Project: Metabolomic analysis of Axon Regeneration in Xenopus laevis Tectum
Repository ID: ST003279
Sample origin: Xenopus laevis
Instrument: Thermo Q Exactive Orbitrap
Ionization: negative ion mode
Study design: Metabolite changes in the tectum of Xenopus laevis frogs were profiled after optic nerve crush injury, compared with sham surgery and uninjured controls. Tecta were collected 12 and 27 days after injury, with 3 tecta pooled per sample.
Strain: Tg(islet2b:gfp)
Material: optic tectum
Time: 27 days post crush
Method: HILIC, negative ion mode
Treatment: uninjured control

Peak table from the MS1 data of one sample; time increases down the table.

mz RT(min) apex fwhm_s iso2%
113.9878 9.14 4.6e3 5 -
158.9903 9.14 3.8e3 6 -
172.0872 9.24 1.9e4 3 -
82.9706 9.24 1.7e4 5 -
180.9724 9.26 1.9e4 3 -
82.9528 9.26 1.3e4 5 -
210.9312 9.26 2.9e3 3 -
82.9706 9.36 4.0e4 6 -
102.9556 9.36 2.8e4 5 -
190.9279 9.36 1.9e4 6 -
170.9435 9.36 1.1e4 12 -
104.9527 9.36 9.4e3 7 -
218.0932 9.36 8.9e3 5 -
421.2270 9.36 8.3e3 8 -
94.9893 9.36 6.9e3 6 -
91.0040 9.36 6.7e3 6 -
107.9927 9.36 6.7e3 5 -
137.0082 9.36 6.4e3 7 -
158.9902 9.36 5.9e3 4 -
84.9499 9.36 5.1e3 9 -
89.0232 9.36 4.5e3 10 -
248.8870 9.36 3.6e3 14 -
96.9589 9.36 3.3e3 9 -
209.0677 9.36 3.1e3 10 -
240.9816 9.36 3.0e3 10 -
187.8604 9.36 3.0e3 7 -
330.9639 9.36 2.7e3 13 -
789.5348 9.36 2.7e3 8 -
197.8075 9.36 2.6e3 7 -
189.8575 9.36 2.5e3 7 -
214.1346 9.36 2.4e3 8 -
170.8701 9.40 2.5e4 8 -
172.8672 9.40 1.5e4 9 -
134.8638 9.40 1.2e4 14 -
172.9935 9.40 1.2e4 6 -
134.8651 9.40 9.2e3 6 -
210.0614 9.40 9.2e3 8 -
180.8990 9.40 8.8e3 9 -
166.8324 9.40 8.1e3 10 -
148.9488 9.40 7.3e3 8 -
